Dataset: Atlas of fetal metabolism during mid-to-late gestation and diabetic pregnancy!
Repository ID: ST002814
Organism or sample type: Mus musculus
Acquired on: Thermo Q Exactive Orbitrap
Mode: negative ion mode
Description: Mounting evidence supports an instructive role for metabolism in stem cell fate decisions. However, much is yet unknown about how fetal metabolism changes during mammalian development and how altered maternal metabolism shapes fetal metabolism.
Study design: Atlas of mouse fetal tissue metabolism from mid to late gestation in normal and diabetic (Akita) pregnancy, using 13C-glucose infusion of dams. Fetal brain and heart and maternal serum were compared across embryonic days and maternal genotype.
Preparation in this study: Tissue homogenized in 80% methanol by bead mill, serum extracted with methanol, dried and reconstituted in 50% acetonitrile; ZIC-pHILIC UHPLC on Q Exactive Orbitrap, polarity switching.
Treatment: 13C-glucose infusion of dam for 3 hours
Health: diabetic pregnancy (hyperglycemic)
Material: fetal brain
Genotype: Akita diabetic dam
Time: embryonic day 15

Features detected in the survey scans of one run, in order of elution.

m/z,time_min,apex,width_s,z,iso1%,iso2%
193.0335,7.28,5.3e4,36,-,-,-
596.0806,7.28,5.2e4,15,-,-,-
130.0434,7.33,2.1e5,19,-,-,-
174.9900,7.33,2.1e5,12,-,-,-
402.1614,7.33,2.0e5,18,-,-,-
185.0740,7.33,2.0e5,33,-,-,-
180.0574,7.33,1.9e5,30,-,-,-
145.0532,7.33,1.7e5,9,-,-,-
425.0510,7.33,1.6e5,12,-,-,-
369.0910,7.33,1.5e5,30,-,-,-
341.1474,7.33,1.3e5,21,-,-,-
241.0098,7.33,1.1e5,27,-,-,-
313.1328,7.33,1.1e5,30,-,-,-
556.1187,7.33,9.3e4,16,-,-,-
321.1027,7.33,9.3e4,21,-,-,-
353.0933,7.33,9.1e4,15,-,-,-
236.0027,7.33,8.7e4,27,-,-,-
322.0867,7.33,8.5e4,12,-,-,-
892.2538,7.33,7.5e4,12,-,-,-
767.2394,7.33,6.9e4,12,-,-,-
72.9913,7.33,4.8e4,25,-,-,-
201.0185,7.33,4.6e4,25,-,-,-
421.0763,7.33,4.4e4,27,-,-,-
131.0570,7.38,2.2e5,21,-,-,-
145.0421,7.38,2.1e5,25,-,-,-
276.1290,7.38,1.9e5,19,-,-,-
88.0318,7.38,1.8e5,24,-,-,-
337.0866,7.38,1.8e5,21,-,-,-
112.9859,7.38,1.8e5,30,-,-,-
88.0412,7.38,1.8e5,18,-,-,-
228.0792,7.38,1.7e5,24,-,-,-
392.1982,7.38,1.5e5,12,-,-,-
253.0001,7.38,1.2e5,33,-,-,-
319.0760,7.38,1.1e5,21,-,-,-
382.0600,7.38,1.0e5,24,-,-,-
562.1739,7.38,1.0e5,16,-,-,-
125.0335,7.38,8.8e4,21,-,-,-
89.0356,7.38,8.2e4,18,-,-,-
304.0762,7.38,8.1e4,18,-,-,-
300.0940,7.38,7.3e4,16,-,-,-
361.0898,7.38,6.7e4,24,-,-,-
311.0598,7.38,6.6e4,21,-,-,-
88.0493,7.38,6.2e4,18,-,-,-
85.9986,7.38,5.3e4,21,-,-,-
350.9870,7.38,4.9e4,13,-,-,-
237.0789,7.38,4.9e4,24,-,-,-
125.0158,7.43,1.8e5,21,-,-,-
522.0839,7.43,1.6e5,21,-,-,-
152.0421,7.43,1.5e5,24,-,-,-
88.0289,7.43,1.4e5,24,-,-,-
73.5675,7.43,1.1e5,21,-,-,-
808.1652,7.43,1.1e5,13,-,-,-
96.9755,7.43,9.8e4,73,-,-,-
359.1164,7.43,9.1e4,21,-,-,-
842.1579,7.43,8.4e4,15,-,-,-
292.0564,7.43,8.0e4,21,-,-,-
181.0608,7.43,7.9e4,39,-,-,-
838.1275,7.43,7.2e4,15,-,-,-
446.0941,7.43,6.1e4,18,-,-,-
322.0186,7.43,5.8e4,18,-,-,-
95.0231,7.43,5.5e4,18,-,-,-
266.0860,7.48,1.5e5,24,-,-,-
365.1326,7.48,1.3e5,21,-,-,-
118.0391,7.48,1.1e5,36,-,-,-
105.0359,7.48,1.1e5,24,-,-,-
167.0414,7.48,1.1e5,25,-,-,-
83.0120,7.48,1.0e5,45,-,-,-
95.0119,7.48,9.1e4,24,-,-,-
182.9895,7.48,8.6e4,67,-,-,-
123.0465,7.48,8.4e4,33,-,-,-
116.0333,7.48,8.2e4,51,-,-,-
167.0636,7.48,6.6e4,33,-,-,-
174.8378,7.48,5.8e4,21,-,-,-
182.0639,7.48,5.5e4,21,-,-,-
109.0387,7.48,5.2e4,18,-,-,-
242.0956,7.48,4.1e4,12,-,-,-
145.0649,7.54,1.2e5,18,-,-,-
238.0183,7.54,1.2e5,30,-,-,-
145.0487,7.54,1.1e5,39,-,-,-
311.1075,7.54,8.8e4,25,-,-,-
288.0736,7.54,7.4e4,12,-,-,-
331.1429,7.54,7.1e4,21,-,-,-
341.0484,7.54,5.2e4,15,-,-,-
442.1166,7.54,4.8e4,12,-,-,-
382.1009,7.54,4.4e4,15,-,-,-
72.0154,7.54,3.4e4,24,-,-,-
471.1012,7.58,2.2e5,24,1,21,-
175.0072,7.58,2.1e5,30,-,-,-
188.1018,7.58,1.9e5,18,-,-,-
145.0398,7.58,1.8e5,30,-,-,-
401.0540,7.58,1.6e5,33,-,-,-
378.0696,7.58,1.5e5,28,-,-,-
375.0347,7.58,1.5e5,36,-,-,-
321.1281,7.58,9.5e4,27,-,-,-
196.0267,7.58,9.0e4,27,-,-,-
417.0917,7.58,8.0e4,15,-,-,-
393.0454,7.58,7.6e4,30,-,-,-
413.1530,7.58,7.3e4,30,-,-,-
221.0749,7.58,6.2e4,18,-,-,-
173.9902,7.58,5.5e4,27,-,-,-
